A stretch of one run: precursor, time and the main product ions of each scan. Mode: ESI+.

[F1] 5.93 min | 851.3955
peakList = {129.104: 14, 227.138: 11, 299.259: 35, 300.260: 10, 428.258: 9, 437.194: 100, 438.196: 38, 439.194: 12, 539.196: 10, 543.066: 10, 622.028: 12, 643.999: 19, 656.343: 8, 742.444: 10}

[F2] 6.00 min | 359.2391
peakList = {133.064: 5, 156.091: 3, 167.060: 19, 168.062: 4, 185.071: 27, 186.075: 3, 195.056: 4, 213.065: 6, 214.066: 4, 296.117: 4, 297.119: 3, 314.126: 15, 339.308: 3, 359.239: 100}

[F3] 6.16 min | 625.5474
peakList = {393.969: 5, 477.987: 8, 540.005: 15, 541.007: 7, 558.014: 6, 622.028: 100, 623.030: 67, 624.032: 15}

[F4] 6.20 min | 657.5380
peakList = {114.055: 26, 131.082: 82, 132.064: 12, 145.058: 12, 157.065: 18, 233.227: 17, 299.257: 14, 313.277: 14, 349.006: 16, 381.311: 100, 382.307: 32, 399.320: 29, 639.529: 13, 657.538: 38}

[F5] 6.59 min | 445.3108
peakList = {109.101: 5, 132.077: 4, 147.051: 4, 169.088: 4, 215.127: 4, 239.122: 5, 247.156: 4, 283.193: 4, 300.234: 5, 373.357: 4, 374.099: 4, 383.145: 4, 417.142: 4, 445.312: 100}

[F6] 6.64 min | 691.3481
peakList = {203.055: 3, 315.274: 4, 353.263: 4, 354.278: 3, 361.070: 6, 407.182: 8, 529.297: 75, 530.299: 17, 531.303: 6, 691.350: 100}

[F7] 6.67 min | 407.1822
peakList = {97.103: 13, 112.078: 17, 134.072: 12, 175.098: 13, 187.112: 12, 188.046: 12, 192.102: 16, 217.108: 15, 232.123: 13, 285.066: 12, 296.147: 17, 369.167: 12, 371.175: 13, 407.183: 100}

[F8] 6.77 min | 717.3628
peakList = {103.121: 4, 185.165: 4, 266.253: 4, 361.068: 5, 371.162: 4, 372.160: 4, 379.283: 11, 421.291: 6, 448.261: 4, 555.310: 49, 556.310: 21, 558.314: 4, 577.512: 4, 717.363: 100}

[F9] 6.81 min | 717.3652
peakList = {129.070: 18, 142.948: 18, 311.223: 21, 371.158: 26, 380.285: 19, 426.173: 25, 430.124: 41, 448.180: 26, 448.310: 20, 555.316: 65, 556.312: 68, 572.812: 31, 694.419: 25, 717.364: 100}

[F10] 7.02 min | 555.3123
peakList = {174.084: 5, 213.059: 5, 237.110: 5, 263.138: 5, 266.258: 6, 282.151: 5, 341.251: 5, 360.258: 5, 379.281: 19, 380.274: 6, 380.307: 6, 421.301: 6, 552.286: 6, 555.311: 100}

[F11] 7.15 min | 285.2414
peakList = {84.078: 12, 86.095: 10, 95.086: 19, 123.113: 17, 131.990: 11, 145.098: 14, 172.089: 10, 180.081: 100, 181.089: 14, 195.087: 14, 209.091: 10, 209.125: 10, 230.219: 10, 270.157: 10}

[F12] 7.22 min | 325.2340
peakList = {81.071: 70, 86.108: 67, 95.089: 66, 97.029: 77, 116.072: 100, 117.065: 56, 132.112: 61, 149.032: 59, 163.153: 62, 176.151: 60, 209.082: 61, 210.029: 57, 229.129: 64, 249.175: 67}

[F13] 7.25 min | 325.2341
peakList = {74.962: 100, 93.079: 93, 95.082: 87, 96.089: 95, 98.111: 95, 101.008: 92, 135.094: 100, 137.058: 84, 149.136: 83, 150.138: 83, 159.080: 98, 213.166: 94, 232.866: 84, 248.238: 77}

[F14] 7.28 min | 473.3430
peakList = {107.084: 3, 123.080: 2, 129.104: 2, 149.030: 2, 157.133: 2, 179.073: 2, 189.116: 2, 288.905: 2, 304.154: 2, 305.154: 3, 357.235: 2, 393.135: 2, 413.262: 2, 473.343: 100}

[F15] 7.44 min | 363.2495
peakList = {91.058: 13, 103.055: 22, 109.080: 15, 109.103: 12, 118.973: 12, 120.081: 100, 131.001: 12, 131.052: 16, 149.064: 16, 165.021: 13, 199.146: 16, 203.064: 13, 239.953: 12, 325.221: 12}

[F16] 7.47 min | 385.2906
peakList = {79.054: 7, 95.092: 7, 122.107: 8, 203.978: 7, 208.123: 7, 227.150: 7, 273.123: 7, 306.048: 7, 324.321: 11, 325.333: 8, 327.229: 9, 338.291: 7, 341.190: 7, 385.293: 100}

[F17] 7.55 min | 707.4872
peakList = {133.084: 3, 273.169: 4, 321.228: 4, 324.262: 3, 327.229: 6, 343.228: 4, 350.259: 3, 535.469: 4, 535.509: 3, 537.480: 6, 563.503: 4, 664.459: 3, 664.603: 3, 707.489: 100}

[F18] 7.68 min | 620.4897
peakList = {124.005: 8, 331.953: 9, 334.240: 34, 335.244: 9, 352.250: 25, 393.968: 20, 413.976: 14, 415.972: 12, 455.986: 16, 475.993: 19, 477.990: 34, 540.005: 100, 541.009: 11, 558.016: 28}

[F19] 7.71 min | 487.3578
peakList = {131.977: 4, 156.896: 4, 174.052: 4, 184.943: 4, 185.043: 7, 210.118: 5, 220.956: 4, 228.143: 4, 259.096: 4, 261.135: 4, 306.194: 4, 349.233: 4, 429.179: 5, 487.357: 100}

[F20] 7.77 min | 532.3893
peakList = {79.061: 23, 87.046: 45, 108.078: 22, 115.076: 25, 116.071: 41, 133.085: 21, 157.124: 20, 240.132: 21, 247.201: 20, 291.231: 22, 328.258: 21, 489.672: 22, 495.309: 24, 532.389: 100}

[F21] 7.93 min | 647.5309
peakList = {137.069: 62, 138.072: 20, 281.130: 16, 303.157: 18, 304.255: 16, 305.247: 21, 307.224: 26, 321.233: 23, 343.223: 20, 365.265: 24, 376.230: 16, 533.458: 26, 630.519: 17, 647.528: 100}

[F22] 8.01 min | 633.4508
peakList = {120.990: 7, 130.088: 7, 134.104: 7, 278.175: 7, 301.139: 12, 305.243: 10, 309.137: 8, 321.249: 10, 327.228: 10, 329.251: 7, 351.249: 21, 352.246: 10, 465.276: 12, 633.451: 100}

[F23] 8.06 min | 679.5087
peakList = {153.065: 4, 305.244: 11, 306.246: 5, 349.270: 14, 351.249: 100, 352.254: 25, 353.257: 5, 677.481: 12, 679.516: 10}

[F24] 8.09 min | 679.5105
peakList = {305.242: 13, 351.250: 100, 352.252: 26, 353.259: 7}

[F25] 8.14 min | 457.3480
peakList = {120.056: 6, 147.068: 6, 154.065: 6, 166.092: 6, 170.063: 6, 189.072: 13, 242.150: 6, 251.106: 6, 259.964: 6, 275.133: 6, 327.117: 7, 345.229: 6, 367.157: 7, 457.348: 100}

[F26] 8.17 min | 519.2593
peakList = {81.067: 4, 179.076: 4, 251.044: 9, 252.048: 3, 307.109: 11, 308.103: 6, 327.228: 5, 345.219: 4, 362.204: 4, 363.171: 28, 364.177: 5, 420.233: 7, 517.358: 3, 519.258: 100}

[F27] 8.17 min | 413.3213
peakList = {97.101: 9, 111.116: 11, 118.991: 10, 137.127: 9, 148.131: 10, 161.104: 10, 172.057: 10, 213.132: 9, 229.156: 14, 229.195: 11, 249.006: 10, 301.130: 11, 352.144: 10, 413.321: 100}

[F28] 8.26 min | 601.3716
peakList = {149.056: 38, 163.111: 94, 267.120: 100, 268.127: 36, 301.137: 35, 323.187: 81, 324.191: 51, 327.228: 40, 389.248: 87, 415.172: 35, 448.291: 37, 505.335: 36, 506.335: 35, 563.373: 38}

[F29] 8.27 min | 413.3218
peakList = {120.081: 12, 122.110: 4, 123.115: 6, 166.091: 8, 167.139: 3, 175.119: 5, 183.061: 3, 201.123: 4, 206.075: 4, 268.146: 4, 274.099: 3, 301.136: 3, 324.205: 3, 413.323: 100}

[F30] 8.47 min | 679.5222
peakList = {111.114: 12, 153.063: 39, 237.138: 12, 307.162: 13, 351.252: 18, 380.320: 16, 403.295: 19, 421.299: 12, 549.447: 44, 550.457: 18, 661.515: 17, 676.405: 15, 677.397: 24, 679.519: 100}

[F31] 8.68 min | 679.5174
peakList = {153.064: 75, 305.245: 19, 321.242: 28, 322.243: 20, 351.248: 75, 352.262: 20, 403.287: 49, 421.300: 39, 537.484: 19, 549.436: 32, 661.514: 52, 662.518: 32, 676.379: 36, 679.523: 100}

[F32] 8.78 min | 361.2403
peakList = {106.996: 16, 110.067: 15, 115.024: 14, 133.000: 13, 143.016: 100, 175.043: 13, 179.020: 13, 193.125: 13, 196.951: 14, 258.115: 13, 264.274: 15, 315.241: 13, 359.238: 14, 359.288: 24}

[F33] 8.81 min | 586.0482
peakList = {86.040: 13, 95.085: 11, 217.181: 11, 248.979: 18, 282.274: 12, 289.941: 18, 301.134: 19, 302.142: 14, 331.954: 12, 393.971: 24, 475.995: 14, 558.014: 100, 559.020: 19, 586.045: 57}

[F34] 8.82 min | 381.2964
peakList = {93.074: 52, 95.090: 100, 111.116: 70, 127.037: 43, 161.099: 50, 166.890: 46, 175.079: 54, 214.253: 48, 215.144: 44, 236.874: 46, 280.314: 51, 303.228: 47, 338.341: 94, 363.326: 51}

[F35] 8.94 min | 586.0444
peakList = {128.094: 10, 131.085: 14, 204.970: 11, 393.965: 12, 413.978: 11, 455.985: 24, 456.983: 11, 467.251: 10, 475.983: 17, 558.013: 100, 558.187: 11, 559.022: 27, 583.545: 14, 586.045: 71}

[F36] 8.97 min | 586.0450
peakList = {84.047: 9, 186.962: 9, 187.948: 10, 192.979: 12, 252.928: 11, 283.206: 12, 289.939: 11, 301.140: 12, 393.964: 24, 413.981: 19, 475.991: 16, 558.013: 100, 559.012: 16, 586.046: 45}

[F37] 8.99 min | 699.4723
peakList = {108.045: 7, 175.132: 9, 313.197: 8, 320.144: 7, 389.249: 12, 447.291: 13, 505.415: 7, 524.473: 13, 525.464: 7, 622.423: 9, 643.428: 8, 680.468: 7, 682.030: 7, 699.470: 100}

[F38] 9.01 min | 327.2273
peakList = {95.086: 12, 109.101: 22, 111.116: 11, 118.945: 10, 148.090: 16, 171.125: 25, 185.869: 10, 196.114: 10, 208.206: 9, 222.865: 10, 231.212: 11, 282.273: 10, 325.218: 13, 327.228: 100}

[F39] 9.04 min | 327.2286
peakList = {98.987: 10, 100.073: 9, 107.086: 10, 131.110: 9, 166.074: 10, 167.085: 10, 186.224: 10, 220.905: 9, 221.137: 9, 254.072: 9, 277.154: 9, 287.238: 9, 325.208: 10, 327.229: 100}

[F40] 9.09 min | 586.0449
peakList = {127.988: 14, 301.138: 14, 328.220: 14, 329.964: 14, 370.262: 26, 393.972: 19, 455.987: 33, 475.995: 15, 482.383: 15, 483.380: 20, 558.014: 100, 559.016: 16, 560.008: 20, 586.046: 44}

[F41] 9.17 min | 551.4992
peakList = {81.074: 13, 95.086: 25, 96.091: 18, 97.097: 21, 109.102: 24, 137.132: 14, 149.061: 17, 165.067: 13, 175.037: 12, 211.140: 12, 220.858: 12, 325.092: 13, 326.212: 15, 551.501: 100}

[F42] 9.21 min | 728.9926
peakList = {117.088: 27, 175.132: 21, 194.999: 11, 215.163: 10, 239.242: 13, 291.214: 15, 389.245: 14, 447.290: 13, 537.471: 13, 553.502: 27, 561.356: 11, 563.377: 13, 591.539: 13, 728.990: 100}

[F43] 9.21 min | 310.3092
peakList = {99.046: 22, 102.091: 30, 116.111: 21, 116.129: 16, 128.104: 15, 142.121: 19, 155.106: 16, 156.142: 14, 213.140: 15, 242.246: 15, 257.282: 20, 270.134: 16, 284.293: 22, 310.311: 100}

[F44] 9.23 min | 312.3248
peakList = {91.056: 9, 93.068: 7, 109.102: 9, 116.102: 7, 124.043: 8, 130.126: 8, 142.125: 8, 177.158: 8, 185.100: 8, 187.882: 9, 207.080: 9, 213.125: 8, 310.308: 34, 312.324: 100}

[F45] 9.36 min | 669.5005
peakList = {72.930: 12, 85.076: 16, 135.120: 12, 165.061: 14, 200.146: 13, 229.157: 13, 231.977: 14, 366.311: 12, 383.318: 21, 558.026: 21, 622.027: 100, 623.028: 35, 667.398: 35, 667.453: 12}

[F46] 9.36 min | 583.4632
peakList = {125.995: 7, 172.965: 7, 191.122: 7, 212.914: 8, 236.121: 10, 251.947: 6, 288.010: 8, 455.988: 14, 456.472: 7, 475.993: 15, 494.002: 8, 495.997: 7, 558.013: 100, 559.026: 11}

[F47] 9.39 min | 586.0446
peakList = {182.972: 8, 236.131: 15, 238.109: 9, 301.206: 8, 334.244: 8, 371.957: 10, 411.975: 9, 413.975: 9, 455.983: 24, 475.988: 25, 539.998: 9, 558.014: 100, 559.012: 24, 586.047: 43}

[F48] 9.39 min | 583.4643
peakList = {190.126: 7, 221.091: 7, 236.123: 10, 238.106: 13, 248.977: 8, 285.962: 7, 310.998: 10, 393.973: 7, 455.982: 8, 475.995: 10, 540.003: 8, 558.011: 100, 559.013: 7, 580.344: 7}

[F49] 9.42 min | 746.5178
peakList = {117.090: 13, 175.133: 10, 195.003: 100, 233.171: 8, 313.197: 7, 389.247: 13, 447.289: 9, 505.330: 11, 551.500: 13, 563.371: 11, 573.478: 7, 605.549: 6, 629.519: 8, 679.457: 6}

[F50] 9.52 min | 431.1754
peakList = {119.087: 3, 132.091: 3, 159.119: 3, 161.134: 3, 179.001: 3, 205.126: 3, 338.345: 4, 401.129: 4, 415.142: 12, 416.157: 8, 417.156: 4, 429.318: 3, 429.397: 5, 431.176: 100}

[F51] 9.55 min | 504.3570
peakList = {86.099: 14, 162.016: 14, 199.070: 15, 219.177: 15, 235.048: 21, 291.112: 93, 347.173: 100, 348.173: 27, 349.178: 21, 395.309: 16, 403.238: 39, 404.244: 20, 501.335: 18, 504.360: 29}

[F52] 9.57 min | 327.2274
peakList = {85.098: 11, 88.111: 11, 93.072: 12, 116.974: 11, 149.022: 12, 245.882: 11, 256.259: 23, 270.183: 11, 279.299: 12, 284.291: 27, 285.277: 22, 325.217: 18, 325.322: 15, 327.226: 100}

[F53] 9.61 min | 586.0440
peakList = {195.094: 7, 267.941: 8, 331.949: 8, 352.247: 9, 373.963: 10, 391.970: 9, 413.975: 8, 414.964: 8, 455.979: 27, 475.986: 23, 558.013: 100, 559.017: 21, 559.078: 10, 586.043: 70}

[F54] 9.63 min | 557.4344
peakList = {163.151: 1, 165.156: 1, 245.116: 1, 249.288: 1, 273.164: 1, 274.026: 1, 284.804: 1, 324.250: 1, 338.908: 1, 342.221: 1, 426.264: 1, 540.423: 1, 554.579: 1, 557.436: 100}

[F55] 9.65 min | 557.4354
peakList = {101.074: 1, 125.130: 1, 183.120: 1, 217.136: 1, 233.141: 1, 233.196: 1, 279.120: 1, 285.217: 1, 324.207: 1, 467.933: 1, 489.138: 1, 494.844: 1, 555.385: 1, 557.435: 100}

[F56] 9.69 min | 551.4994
peakList = {81.070: 25, 95.089: 28, 96.056: 10, 97.101: 10, 123.115: 19, 133.086: 20, 151.153: 11, 257.189: 12, 281.176: 11, 287.150: 12, 381.233: 10, 494.000: 11, 494.994: 10, 551.497: 100}

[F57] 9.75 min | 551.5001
peakList = {95.085: 17, 109.100: 13, 111.114: 14, 123.115: 19, 137.131: 14, 170.091: 9, 199.017: 8, 239.155: 9, 258.169: 10, 281.129: 10, 381.335: 8, 476.993: 10, 548.404: 8, 551.500: 100}

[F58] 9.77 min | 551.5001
peakList = {81.082: 17, 91.052: 12, 95.088: 15, 97.104: 17, 109.061: 12, 109.104: 28, 137.137: 12, 175.084: 15, 188.119: 13, 197.137: 15, 245.197: 13, 283.174: 18, 549.038: 17, 551.497: 100}

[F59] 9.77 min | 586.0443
peakList = {177.086: 12, 213.076: 8, 331.952: 12, 334.236: 9, 348.252: 9, 352.248: 9, 393.965: 10, 413.981: 14, 455.986: 14, 475.992: 34, 495.996: 9, 558.014: 100, 559.016: 8, 586.046: 42}

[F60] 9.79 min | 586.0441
peakList = {174.866: 8, 177.088: 31, 177.126: 17, 193.120: 25, 309.201: 14, 331.952: 8, 337.240: 11, 393.971: 10, 433.981: 15, 455.985: 16, 475.987: 23, 558.015: 100, 559.017: 10, 586.044: 36}

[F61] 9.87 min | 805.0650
peakList = {115.074: 35, 117.090: 92, 157.117: 33, 175.132: 97, 233.174: 37, 313.196: 52, 389.246: 72, 447.290: 84, 505.332: 100, 563.371: 54, 621.421: 55, 679.459: 41, 737.497: 95, 795.540: 45}

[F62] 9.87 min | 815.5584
peakList = {99.079: 6, 117.089: 8, 157.120: 7, 175.132: 8, 186.125: 5, 291.211: 5, 313.192: 5, 389.249: 6, 447.294: 7, 563.381: 8, 564.374: 5, 621.412: 11, 737.497: 8, 815.553: 100}

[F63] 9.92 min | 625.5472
peakList = {115.086: 9, 365.314: 5, 383.323: 5, 393.969: 4, 455.984: 4, 475.990: 4, 477.988: 5, 540.004: 17, 541.005: 7, 558.012: 5, 622.027: 100, 623.030: 75, 624.031: 16, 625.546: 5}

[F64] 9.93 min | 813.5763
peakList = {115.075: 60, 117.093: 92, 175.136: 48, 233.174: 48, 389.254: 62, 447.288: 100, 503.319: 60, 563.380: 52, 564.379: 57, 621.419: 54, 679.455: 70, 680.467: 61, 737.503: 47, 813.568: 51}

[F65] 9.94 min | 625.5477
peakList = {115.087: 10, 365.314: 4, 383.325: 4, 393.970: 4, 455.985: 4, 475.990: 6, 477.986: 7, 540.003: 17, 541.007: 8, 558.014: 5, 622.027: 100, 623.030: 75, 624.030: 16, 625.546: 4}

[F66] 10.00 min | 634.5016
peakList = {81.069: 10, 124.005: 18, 135.117: 10, 266.285: 13, 327.224: 14, 328.200: 10, 334.237: 17, 348.253: 100, 349.259: 29, 350.259: 17, 366.265: 59, 367.275: 22, 598.488: 15, 617.494: 19}

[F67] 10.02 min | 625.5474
peakList = {115.086: 7, 365.314: 5, 393.968: 5, 413.973: 5, 455.983: 5, 475.991: 5, 477.986: 9, 540.004: 18, 541.007: 7, 558.014: 5, 622.026: 100, 623.029: 73, 624.031: 14}

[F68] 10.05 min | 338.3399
peakList = {83.086: 14, 95.086: 22, 99.046: 14, 100.076: 29, 107.945: 14, 109.099: 13, 149.129: 15, 170.099: 14, 207.212: 14, 215.155: 14, 266.160: 14, 266.186: 16, 303.299: 18, 338.337: 100}

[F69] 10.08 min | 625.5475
peakList = {115.086: 7, 383.324: 4, 393.968: 5, 455.984: 5, 475.994: 4, 477.988: 8, 540.003: 18, 541.008: 9, 558.016: 6, 622.027: 100, 623.029: 67, 624.031: 13}

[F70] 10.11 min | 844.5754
peakList = {117.091: 8, 186.122: 7, 273.200: 4, 389.253: 6, 447.290: 6, 505.331: 7, 506.341: 5, 563.372: 4, 619.399: 4, 621.413: 8, 622.412: 5, 679.456: 4, 737.493: 4, 844.575: 100}

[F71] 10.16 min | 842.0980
peakList = {117.090: 85, 157.119: 73, 175.132: 58, 186.124: 92, 215.140: 46, 233.175: 74, 291.212: 45, 447.289: 88, 448.296: 52, 505.333: 68, 621.412: 61, 679.461: 100, 737.496: 54, 795.538: 45}

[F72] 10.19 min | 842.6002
peakList = {115.077: 53, 117.091: 84, 157.101: 100, 186.122: 76, 233.175: 49, 235.166: 47, 389.251: 54, 447.292: 52, 505.334: 63, 563.371: 92, 564.378: 45, 621.419: 53, 679.464: 74, 738.503: 45}

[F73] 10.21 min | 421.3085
peakList = {84.044: 2, 113.065: 2, 125.096: 2, 144.056: 2, 146.983: 2, 158.994: 2, 253.123: 2, 296.067: 2, 309.182: 12, 310.188: 4, 321.146: 2, 365.246: 32, 366.251: 11, 421.308: 100}

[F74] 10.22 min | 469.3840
peakList = {96.056: 5, 97.105: 5, 154.085: 6, 191.180: 6, 199.003: 8, 199.028: 5, 218.154: 5, 219.109: 5, 241.195: 5, 288.243: 5, 342.961: 5, 453.222: 5, 467.526: 5, 469.385: 100}

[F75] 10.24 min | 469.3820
peakList = {135.117: 7, 163.996: 6, 214.223: 7, 233.141: 6, 235.054: 6, 246.184: 6, 260.207: 6, 298.095: 6, 376.200: 6, 409.400: 14, 466.524: 8, 467.418: 6, 467.526: 9, 469.384: 100}

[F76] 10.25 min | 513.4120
peakList = {190.899: 7, 211.168: 7, 213.047: 8, 223.109: 7, 256.262: 11, 267.072: 7, 274.270: 7, 283.270: 12, 290.796: 7, 343.218: 7, 368.144: 7, 377.261: 7, 408.105: 7, 513.409: 100}

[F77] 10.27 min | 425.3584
peakList = {101.058: 12, 101.080: 11, 109.103: 11, 139.115: 12, 174.984: 11, 185.011: 11, 195.066: 19, 199.031: 11, 203.131: 11, 249.153: 12, 332.264: 11, 366.266: 11, 422.316: 15, 425.358: 100}

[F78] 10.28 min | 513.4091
peakList = {89.064: 8, 90.982: 5, 106.083: 5, 178.940: 5, 203.186: 5, 211.142: 5, 232.023: 6, 256.263: 13, 267.094: 5, 283.262: 13, 372.125: 5, 430.250: 5, 451.357: 6, 513.410: 100}

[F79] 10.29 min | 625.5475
peakList = {393.969: 5, 413.975: 4, 455.986: 4, 477.987: 7, 540.004: 17, 541.006: 7, 558.015: 5, 622.027: 100, 623.030: 77, 624.032: 18}

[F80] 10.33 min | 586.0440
peakList = {231.215: 13, 349.962: 17, 380.241: 17, 393.969: 16, 438.295: 14, 447.287: 14, 455.985: 22, 468.312: 13, 475.998: 25, 495.992: 18, 505.337: 21, 558.017: 100, 559.010: 19, 586.046: 71}

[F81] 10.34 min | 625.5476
peakList = {115.087: 6, 393.968: 6, 455.985: 4, 475.991: 6, 477.988: 7, 540.004: 17, 541.006: 8, 558.013: 5, 622.027: 100, 623.029: 76, 624.030: 16}

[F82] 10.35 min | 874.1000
peakList = {115.075: 4, 117.091: 5, 175.134: 4, 186.124: 5, 389.253: 4, 447.294: 5, 563.374: 6, 621.413: 3, 679.451: 4, 680.454: 4, 738.508: 4, 866.713: 3, 872.592: 11, 874.100: 100}

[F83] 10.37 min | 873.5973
peakList = {115.076: 4, 117.090: 6, 157.120: 6, 175.131: 4, 233.175: 5, 389.250: 6, 447.289: 6, 505.332: 7, 563.372: 12, 621.420: 5, 679.458: 4, 795.536: 5, 854.571: 4, 873.599: 100}

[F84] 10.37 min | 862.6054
peakList = {115.075: 60, 117.091: 100, 157.122: 38, 175.132: 88, 233.173: 41, 331.209: 51, 389.249: 73, 447.292: 70, 505.331: 92, 563.372: 81, 621.413: 53, 622.417: 36, 679.459: 44, 737.498: 64}

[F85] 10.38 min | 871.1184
peakList = {99.081: 50, 117.091: 86, 157.106: 57, 175.131: 86, 206.141: 70, 233.174: 83, 389.249: 51, 447.291: 80, 505.332: 100, 563.372: 99, 621.413: 75, 679.461: 81, 737.502: 83, 795.541: 50}

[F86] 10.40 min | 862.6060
peakList = {115.075: 43, 117.091: 100, 175.132: 73, 186.124: 62, 233.172: 73, 389.249: 70, 447.294: 59, 505.331: 61, 563.375: 72, 621.414: 56, 622.420: 44, 679.457: 61, 737.497: 48, 795.536: 48}

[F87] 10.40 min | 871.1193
peakList = {117.091: 96, 175.133: 91, 186.123: 68, 233.171: 68, 331.208: 52, 389.252: 84, 447.292: 86, 505.332: 100, 563.373: 81, 621.415: 84, 679.457: 52, 737.497: 64, 795.537: 60, 853.590: 75}

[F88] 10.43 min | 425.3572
peakList = {94.075: 9, 103.074: 11, 146.907: 9, 155.071: 9, 167.113: 12, 169.018: 12, 174.996: 9, 261.151: 9, 316.177: 9, 353.181: 9, 361.203: 14, 423.239: 11, 423.315: 16, 425.357: 100}

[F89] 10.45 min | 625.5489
peakList = {331.952: 5, 393.969: 6, 455.987: 4, 477.988: 7, 540.004: 14, 541.005: 9, 558.016: 6, 622.028: 100, 623.031: 69, 624.032: 14}

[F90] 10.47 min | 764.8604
peakList = {157.120: 57, 175.129: 52, 198.976: 89, 322.200: 48, 342.223: 52, 389.249: 64, 447.291: 50, 496.333: 66, 496.836: 69, 525.344: 48, 554.368: 95, 612.420: 71, 620.404: 51, 764.857: 100}

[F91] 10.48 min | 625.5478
peakList = {115.086: 6, 331.951: 5, 365.314: 4, 393.969: 8, 455.984: 6, 475.992: 7, 477.988: 9, 540.004: 19, 541.008: 8, 558.014: 6, 622.027: 100, 623.030: 82, 624.031: 21}

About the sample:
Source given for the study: environmental samples
MS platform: maXis
Preparation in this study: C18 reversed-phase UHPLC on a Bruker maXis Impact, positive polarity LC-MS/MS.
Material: bacterial isolate
Setting: cave
Dataset: Cave Bacteria Metabolic Profiling
Keywords: Cave Bacteria
